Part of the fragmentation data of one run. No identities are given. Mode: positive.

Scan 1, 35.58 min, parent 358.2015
70.0659 6
112.0762 8
119.0859 59
120.0893 4
131.0858 24
132.0892 2
140.0707 3
145.1014 8
157.1013 1
158.0813 2
158.1093 2
159.0806 2
168.0935 1
171.1173 2
172.0885 7
173.0965 22
173.1328 100
174.0997 2
174.1361 11
183.1173 4
201.1276 66
202.1310 8

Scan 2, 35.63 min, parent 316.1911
70.0659 2
114.0554 4
116.0710 4
119.0859 59
120.0892 4
126.0189 3
131.0858 19
132.0891 2
135.1171 4
145.1014 6
149.1327 3
157.1017 1
158.1092 2
159.0807 2
168.0658 2
171.1171 1
172.0885 4
173.0965 18
173.1328 100
174.0996 2
174.1360 12
175.1123 1
183.1171 4
201.1277 81
202.1310 11
203.1434 2
231.1384 3
258.1499 1
276.1598 11
298.1810 1
316.1908 4

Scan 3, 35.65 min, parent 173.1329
67.0551 1
95.0862 1
100.1127 3
105.0705 1
109.1018 2
114.0919 1
119.0859 1
128.1437 2
131.0859 23
132.0894 2
144.0936 1
145.1015 12
146.1049 1
155.0707 1
155.1071 1
158.0728 1
158.1093 3
159.0808 3
173.1329 100

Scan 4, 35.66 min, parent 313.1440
91.0549 100
92.0582 5
119.0859 11
131.0858 4
145.1013 1
149.0236 43
150.0269 3
173.0964 3
173.1328 19
201.1277 13

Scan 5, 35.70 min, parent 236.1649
67.0551 1
68.9979 1
79.0550 3
81.0706 2
85.0291 8
86.0244 17
91.0549 1
93.0705 7
102.0555 3
107.0860 6
121.0652 1
131.0858 2
135.1171 100
136.1204 7
145.1013 1
149.1327 19
150.1359 2
157.1013 2
159.1171 43
160.1203 4
173.1328 53
174.1361 5
177.1276 48
178.1309 4
183.1172 3
191.1433 2
201.1277 9
202.1311 1
218.1543 14
219.1382 11
236.1646 5

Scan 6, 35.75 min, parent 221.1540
69.0707 2
83.0499 4
93.0706 3
105.0705 10
107.0861 8
111.0810 2
119.0497 5
119.0860 17
120.0893 2
121.0652 2
133.0651 6
133.1015 24
135.0808 2
143.0858 6
145.1017 2
147.0807 12
147.1170 6
149.0963 2
157.1015 22
159.0808 4
159.1172 2
161.0964 40
161.1328 4
162.0997 3
170.1093 2
174.1044 32
174.1363 2
175.1122 96
175.1484 52
176.1154 8
176.1518 5
185.1329 14
188.1199 3
201.1277 2
203.1435 100
204.1469 11

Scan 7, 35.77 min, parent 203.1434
83.0499 4
93.0706 3
95.0863 1
105.0704 6
107.0861 4
109.0655 1
119.0496 4
119.0859 9
120.0893 2
131.0860 2
132.0894 2
133.0651 4
133.1014 14
135.0809 1
141.1275 2
143.0857 4
145.1013 2
147.0806 9
147.1170 5
149.0964 2
157.1015 14
159.0807 2
159.1170 1
161.0963 28
161.1327 3
162.0996 3
174.1044 21
174.1361 2
175.1121 67
175.1483 25
176.1153 6
176.1517 3
185.1328 10
188.1199 3
201.1276 2
203.1433 100

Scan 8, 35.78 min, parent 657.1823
69.0343 20
123.0445 22
135.0443 9
141.0548 15
151.0392 17
155.0705 12
169.0498 44
173.1333 12
179.0342 14
183.0656 60
193.0499 86
201.1279 17
211.0603 10
377.0655 19
395.0763 21
405.0616 9
455.0982 100
456.1018 23
473.1102 11
483.1083 8
491.1350 9
501.1186 29
519.1290 32
529.1135 9
533.1444 19
537.1398 16
543.1289 9
547.1245 12
551.1550 12
561.1396 29
562.1445 10
565.1342 15
579.1504 68
580.1542 23
589.1352 8
597.1604 36

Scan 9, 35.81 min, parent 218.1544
69.0707 3
81.0706 1
91.0549 1
95.0863 1
105.0704 1
109.1017 2
111.1173 3
117.0703 1
119.0860 48
131.0859 24
143.0858 1
145.1014 9
149.1327 1
157.1016 3
158.1094 2
159.0808 2
159.1171 21
160.1206 2
168.0938 1
171.1172 2
172.0886 4
173.0965 14
173.1328 100
174.1361 3
183.1172 4
191.1433 1
201.1277 31
201.1636 1
218.1543 7

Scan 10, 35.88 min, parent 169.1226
59.0500 3
67.0550 3
69.0707 2
71.0499 1
71.0863 3
79.0550 1
81.0706 8
83.0499 5
83.0862 1
85.0291 1
89.0603 1
91.0549 2
93.0705 14
95.0498 2
95.0861 6
99.0446 66
100.0480 2
105.0704 2
107.0860 28
108.0894 2
109.0653 7
109.1017 31
110.1050 2
111.0445 1
111.0809 3
113.0602 7
123.0808 6
123.1172 21
124.1204 2
128.9511 8
133.1014 11
151.0756 2
151.1119 50
152.0707 2
152.1152 4
169.1225 100

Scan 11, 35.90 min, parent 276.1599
81.0706 2
93.0705 2
95.0862 2
107.0861 1
115.0395 2
121.1017 1
126.0189 100
127.0222 4
129.0185 2
133.0498 1
135.1171 11
149.1327 4
157.0498 19
159.1171 3
177.1277 8
185.1327 2
203.1433 2
213.1274 2
231.1382 8
241.1227 2
258.1492 2
276.1597 19

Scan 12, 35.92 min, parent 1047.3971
76.0401 3
130.0501 5
135.1172 5
148.0607 3
149.1327 3
151.0868 15
166.0500 4
173.1325 2
179.0818 3
184.0607 3
193.0499 3
195.0768 23
197.0924 3
201.1276 4
209.0924 4
215.1032 3
223.0716 100
224.0755 4
241.0822 60
242.0854 3
259.0928 82
260.0962 5
272.1500 4
298.1801 2
316.1910 26
355.2010 3
373.2124 34
374.2166 3
391.2231 49
392.2270 6
455.0984 3
561.1399 6
579.1501 7
589.1352 3
597.1584 6
639.1717 4

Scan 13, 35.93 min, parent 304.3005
58.0661 5
69.0708 3
91.0550 22
92.0584 1
109.1018 1
111.1174 6
149.1328 1
194.0534 1
212.2377 23
213.2413 2
245.0814 4
304.3004 100

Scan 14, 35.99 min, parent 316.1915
70.0660 3
114.0554 4
116.0711 6
119.0860 56
120.0893 5
131.0858 20
132.0891 2
135.1171 6
145.1014 6
149.1327 2
157.1016 1
158.1094 1
159.0808 3
168.0658 1
171.1171 1
172.0885 5
173.0965 16
173.1328 100
174.0996 2
174.1361 13
175.1119 1
183.1172 3
201.1277 81
202.1311 11
203.1433 1
231.1384 1
276.1597 3
298.1808 2
316.1910 3

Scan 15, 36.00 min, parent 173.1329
67.0551 1
95.0861 1
100.1127 4
105.0705 1
109.1018 2
119.0860 1
128.1438 2
131.0858 24
132.0891 2
137.0598 1
144.0936 1
145.1014 12
146.1048 1
158.0729 1
158.1094 4
159.0808 1
171.1172 1
173.1328 100

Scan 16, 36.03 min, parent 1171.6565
135.1171 3
149.1327 2
151.0868 9
166.0502 3
177.0661 1
179.0818 2
184.0611 2
195.0767 16
197.0923 3
201.1276 1
209.0923 3
215.1028 2
223.0716 77
224.0751 4
239.1030 1
241.0821 47
242.0857 2
259.0927 91
260.0961 4
263.1282 2
288.1960 2
298.1803 2
316.1909 29
317.1942 3
329.2219 1
355.2012 2
373.2122 44
374.2154 6
391.2230 100
392.2262 13

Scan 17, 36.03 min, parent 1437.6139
135.1171 3
149.1328 2
151.0869 11
166.0501 3
177.0661 2
179.0818 3
184.0612 2
193.0500 2
195.0767 18
197.0928 2
209.0925 3
223.0716 82
224.0755 5
239.1032 1
241.0822 54
242.0858 3
259.0928 100
260.0965 6
263.1281 2
298.1813 3
316.1910 29
317.1949 3
355.2009 3
373.2122 45
374.2157 6
391.2232 94
392.2265 13
455.0978 2
501.1193 2
561.1396 5
579.1509 6
589.1351 2
597.1617 4
607.1444 2
639.1712 4
657.1826 3

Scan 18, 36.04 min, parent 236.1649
67.0551 1
79.0549 3
81.0706 3
85.0291 8
86.0243 17
93.0705 6
95.0861 1
102.0555 4
105.0703 1
107.0860 6
119.0859 2
131.0858 2
133.1015 2
135.1170 100
136.1203 8
145.1013 2
147.1169 1
149.1327 20
150.1360 2
157.1013 2
159.1170 44
160.1204 4
173.1327 54
174.1360 6
177.1276 49
178.1309 4
183.1171 3
191.1433 2
201.1276 12
202.1309 1
218.1542 14
219.1382 11
219.1561 2
220.1412 1
236.1644 3

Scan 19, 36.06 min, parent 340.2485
67.0551 7
69.0707 21
79.0550 13
81.0706 13
86.0971 20
87.0813 3
93.0705 23
95.0862 9
104.1075 54
107.0860 22
109.1016 4
116.0710 4
119.0859 6
121.1015 6
128.1073 22
130.0865 11
133.1014 7
135.1170 100
136.1204 7
149.1327 39
150.1359 4
154.0864 25
159.1170 16
170.1178 36
172.0971 5
173.1327 16
175.1483 19
177.1276 35
182.1174 3
188.1285 10
190.0498 6
201.1276 6
208.0608 5
219.1386 4
304.2273 55
305.2307 9

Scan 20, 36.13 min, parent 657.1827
69.0343 18
123.0445 28
135.0443 13
141.0548 19
151.0393 27
155.0706 17
169.0499 46
179.0344 14
183.0656 80
193.0500 86
369.0972 10
377.0663 39
395.0764 17
455.0978 100
456.1008 13
461.0894 12
473.1064 12
487.1037 13
491.1335 12
501.1188 49
502.1225 12
519.1294 50
520.1337 13
533.1431 16
537.1374 11
543.1296 11
547.1239 25
551.1561 11
561.1397 44
562.1418 12
565.1356 14
579.1505 61
580.1538 14
589.1346 11
597.1611 46
598.1650 11

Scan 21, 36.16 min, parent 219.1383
105.0704 2
119.0859 84
120.0892 5
131.0858 45
132.0891 3
143.0857 2
144.0936 1
145.1014 18
146.1048 1
155.0857 1
157.1015 2
158.1093 7
159.0808 3
159.1178 1
168.0936 2
171.1171 2
172.0886 9
173.0967 19
173.1327 100
174.0997 2
174.1360 10
183.1171 5
186.1042 1
201.1277 31
202.1310 3
219.1383 1

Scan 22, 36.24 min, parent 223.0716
59.0501 1
107.0860 1
119.0860 1
120.0893 1
123.0920 1
134.1049 1
149.0236 100
150.0269 6
151.0868 3
158.1047 2
162.0996 3
175.1062 2
176.1155 6
176.1517 4
177.0549 17
178.0583 1
186.1361 1
195.0768 3
204.1468 8
205.1499 1

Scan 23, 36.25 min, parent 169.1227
59.0500 4
67.0551 5
69.0707 4
71.0500 3
71.0863 3
79.0550 3
81.0706 12
83.0499 5
85.0291 2
89.0604 3
91.0548 2
93.0705 22
95.0498 3
95.0862 10
99.0447 75
100.0480 3
105.0705 3
107.0860 43
108.0894 3
109.0653 11
109.1017 40
110.1050 3
111.0445 2
111.0809 8
113.0602 7
123.0808 11
123.1172 31
124.1204 2
127.1122 2
128.9510 12
133.1014 17
151.0757 4
151.1120 57
152.0709 3
152.1152 4
169.1225 100

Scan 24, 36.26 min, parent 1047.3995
76.0401 3
135.1173 3
149.1327 2
151.0869 12
166.0503 6
177.0662 2
179.0816 3
184.0610 3
193.0500 2
195.0769 21
197.0923 3
209.0926 5
215.1030 2
223.0717 100
224.0752 4
239.1028 1
241.0823 58
242.0858 3
259.0930 83
260.0966 4
263.1284 2
288.1962 1
298.1804 3
316.1912 22
317.1948 2
355.2016 3
373.2126 33
374.2161 3
391.2234 48
392.2272 5
455.0986 4
561.1407 5
579.1509 7
589.1360 2
597.1627 3
639.1722 1

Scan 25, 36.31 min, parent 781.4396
60.0172 2
72.0816 5
76.0401 4
135.1170 3
149.1328 2
151.0869 6
166.0500 5
179.0817 2
184.0609 1
195.0768 15
197.0924 3
209.0924 4
215.1030 2
223.0716 100
224.0753 4
239.1031 2
241.0822 44
242.0857 2
259.0928 91
260.0963 5
263.1284 1
288.1962 2
298.1809 2
316.1909 23
317.1955 2
355.2014 2
373.2124 28
374.2159 3
391.2232 48
392.2268 5
456.2927 1

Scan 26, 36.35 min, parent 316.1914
70.0660 3
79.0550 2
93.0706 3
96.0814 2
107.0861 3
110.0242 2
110.0606 5
116.0711 5
119.0860 58
120.0894 4
124.0761 4
131.0859 20
135.1172 43
136.1205 4
138.0553 3
145.1015 7
149.1328 3
150.0556 2
152.0709 2
159.0809 2
166.0503 4
168.0659 2
172.0886 5
173.0966 19
173.1329 100
174.0999 2
174.1362 9
182.0816 2
183.1172 3
184.0609 12
186.0764 3
201.1278 80
202.1312 9
218.1181 2
298.1809 7
316.1909 6

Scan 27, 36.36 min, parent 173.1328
67.0551 1
95.0861 1
100.1126 3
109.1016 2
119.0861 1
128.1435 2
131.0858 25
132.0892 2
137.0599 1
144.0936 1
145.1014 13
146.1048 1
158.0727 1
158.1093 3
171.1173 1
173.1328 100

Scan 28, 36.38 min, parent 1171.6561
123.0919 1
135.1170 2
149.1327 2
151.0868 8
166.0501 3
177.0661 1
179.0816 2
184.0608 1
195.0767 15
197.0922 2
209.0923 3
215.1028 1
223.0716 81
224.0750 4
239.1027 2
241.0822 44
242.0861 2
259.0928 88
260.0966 5
263.1283 2
288.1967 2
298.1808 2
316.1909 27
317.1942 3
329.2223 1
355.2015 2
373.2122 41
374.2158 6
391.2230 100
392.2263 12

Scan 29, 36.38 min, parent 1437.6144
123.0923 2
135.1172 2
149.1329 2
151.0869 12
166.0504 4
177.0659 2
179.0819 2
184.0606 2
193.0500 2
195.0769 22
197.0927 3
209.0927 4
223.0717 86
224.0752 6
241.0823 55
242.0861 4
259.0929 100
260.0966 6
288.1962 2
298.1800 3
316.1911 30
317.1943 3
355.2009 2
373.2123 43
374.2159 7
391.2233 92
392.2265 14
455.0975 3
561.1400 5
579.1508 10
580.1523 2
589.1350 2
597.1616 5
621.1619 2
639.1715 6
657.1803 3

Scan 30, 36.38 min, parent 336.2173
79.0550 2
81.0706 4
86.0244 5
93.0705 4
97.0654 2
107.0861 4
111.0809 5
123.0808 2
124.0760 2
125.0601 5
126.0189 6
127.0222 3
135.1171 27
136.1204 2
140.0708 2
142.0865 8
147.1171 8
149.1327 100
150.1360 11
159.1172 5
170.0814 2
175.1121 2
177.1277 15
178.1310 2
184.0972 2
218.1544 2
219.1384 2
257.1903 15
258.1938 2
273.1852 4
275.2010 2
277.1633 3
283.1696 2
300.1962 2
301.1802 5
318.2064 3

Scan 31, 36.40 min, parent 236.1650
67.0551 2
79.0550 3
81.0707 3
85.0292 8
86.0244 18
93.0706 6
95.0862 1
102.0556 3
105.0706 1
107.0861 6
119.0860 2
121.1016 1
131.0859 2
133.1016 2
135.1171 100
136.1205 7
145.1015 2
149.1328 20
150.1361 2
157.1016 2
159.1172 41
160.1205 4
173.1329 53
174.1362 5
175.1122 1
177.1277 46
178.1311 4
183.1172 3
191.1434 2
201.1278 11
202.1311 1
218.1264 1
218.1544 14
219.1384 10
219.1562 2
236.1644 4

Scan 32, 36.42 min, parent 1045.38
76.0402 4
135.1172 5
149.1329 3
151.0869 12
166.0503 6
173.1331 3
179.0824 3
184.0609 3
193.0500 1
195.0768 22
197.0926 3
201.1279 5
202.7901 1
209.0921 5
223.0717 100
224.0753 8
239.1031 3
241.0823 61
242.0855 5
259.0929 83
260.0966 8
263.1277 1
288.1969 3
292.0235 1
298.1808 3
316.1909 24
317.1947 4
355.2022 3
373.2125 28
374.2154 5
391.2234 46
392.2263 10
455.0989 3
577.1341 3
595.1463 2
605.1317 1

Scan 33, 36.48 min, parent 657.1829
69.0344 13
123.0444 13
133.0288 11
135.0444 8
141.0549 9
149.0601 6
151.0394 10
161.0237 7
165.0552 7
169.0499 21
179.0342 7
183.0656 38
193.0499 54
211.0608 8
377.0645 17
395.0775 16
455.0982 100
456.1014 19
459.1099 6
473.1129 6
501.1190 24
502.1235 8
519.1299 29
520.1334 10
529.1149 9
533.1448 12
537.1414 6
543.1301 8
547.1245 17
561.1398 28
562.1433 10
565.1365 15
579.1509 50
580.1544 20
589.1343 7
597.1616 15

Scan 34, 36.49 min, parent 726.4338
70.0659 1
72.0816 6
76.0401 4
119.0859 1
135.1171 5
149.1328 3
151.0868 9
166.0502 5
168.0655 1
173.1327 3
177.0660 1
179.0817 2
184.0608 2
195.0768 18
197.0923 3
201.1277 4
209.0924 4
215.1028 2
223.0716 100
224.0752 8
241.0822 59
242.0858 5
259.0928 92
260.0965 7
263.1283 2
288.1959 2
298.1804 3
300.1962 1
316.1910 23
317.1944 4
355.2018 3
373.2124 31
374.2160 6
391.2232 41
392.2264 8
526.3528 1

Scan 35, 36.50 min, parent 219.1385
105.0705 2
119.0860 82
120.0893 5
131.0859 43
132.0892 2
143.0858 2
144.0937 1
145.1015 17
146.1049 1
155.0858 2
157.1016 2
158.1093 6
159.0808 3
159.1173 3
168.0937 2
171.1171 2
172.0886 9
173.0967 19
173.1328 100
174.0998 2
174.1361 9
183.1172 5
186.1044 2
201.1278 32
202.1312 3
219.1384 3

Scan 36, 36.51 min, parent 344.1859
101.0239 1
119.0860 62
120.0894 4
131.0859 25
132.0892 2
143.0856 1
145.1015 8
157.1015 1
158.1094 3
159.0808 3
168.0939 1
171.1171 2
172.0886 6
173.0966 21
173.1328 100
174.1000 2
174.1362 8
183.1172 4
201.1278 60
202.1311 6

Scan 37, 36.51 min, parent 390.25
57.9530 1
72.0816 6
76.0402 5
98.0607 2
135.1172 4
144.0656 1
149.0237 1
149.1329 3
151.0869 14
166.0502 7
173.1328 2
177.0663 3
179.0818 3
184.0609 1
195.0768 21
197.0926 2
201.1275 2
203.1436 2
209.0925 3
215.1030 1
223.0717 100
239.1034 1
241.0823 45
259.0929 38
263.1282 2
288.1966 2
298.1810 3
316.1910 9
355.2022 2
373.2127 9

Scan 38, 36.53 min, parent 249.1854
59.0501 4
73.0292 5
95.0862 2
105.0705 3
118.0782 4
119.0860 10
131.0859 3
133.1015 3
145.1015 3
147.1171 4
150.0679 3
157.1015 4
159.0807 5
159.1171 7
160.1253 3
161.0964 15
172.0885 2
173.0965 21
173.1328 4
174.1043 3
175.1121 2
175.1485 11
177.1641 4
185.1329 3
187.1122 3
187.1485 7
188.1200 6
189.0914 4
201.1277 100
201.1639 3
203.1070 6
231.1020 5
231.1384 3
231.1747 3
233.1177 5
249.1853 5

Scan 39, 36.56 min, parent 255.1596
57.0708 3
69.0707 8
81.0706 4
83.0863 4
93.0706 3
95.0862 7
105.0341 3
105.0704 3
107.0861 4
109.1017 16
111.0809 3
119.0860 4
121.1016 4
123.1172 3
125.0965 4
135.0807 3
135.1171 6
137.0964 7
139.0756 11
147.1171 3
149.1328 10
151.1120 3
151.1484 11
161.1328 3
163.0756 9
167.1433 7
175.1485 4
191.1434 5
193.1591 5
195.1383 100
196.1417 11
199.0968 3
201.1642 3
203.1799 5
219.1747 3
255.1594 4

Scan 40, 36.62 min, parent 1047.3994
76.0401 4
135.1171 3
149.1326 3
151.0868 14
166.0502 6
177.0660 2
179.0819 3
184.0608 2
193.0501 2
195.0768 22
197.0925 3
209.0927 5
215.1029 2
223.0717 100
224.0751 5
239.1028 2
241.0822 61
242.0860 4
259.0928 83
260.0964 4
263.1278 2
288.1960 2
298.1807 3
316.1911 24
317.1942 3
355.2022 2
373.2124 32
374.2158 3
391.2233 46
392.2270 5
455.0978 4
561.1403 5
579.1503 8
589.1351 2
597.1605 3
639.1745 2

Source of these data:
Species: Aspergillus aculeatus
MS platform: Q Exactive
Study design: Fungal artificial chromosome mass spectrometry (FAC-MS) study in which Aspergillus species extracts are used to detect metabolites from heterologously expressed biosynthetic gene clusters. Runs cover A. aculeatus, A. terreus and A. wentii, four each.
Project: FAC-MS A terreus
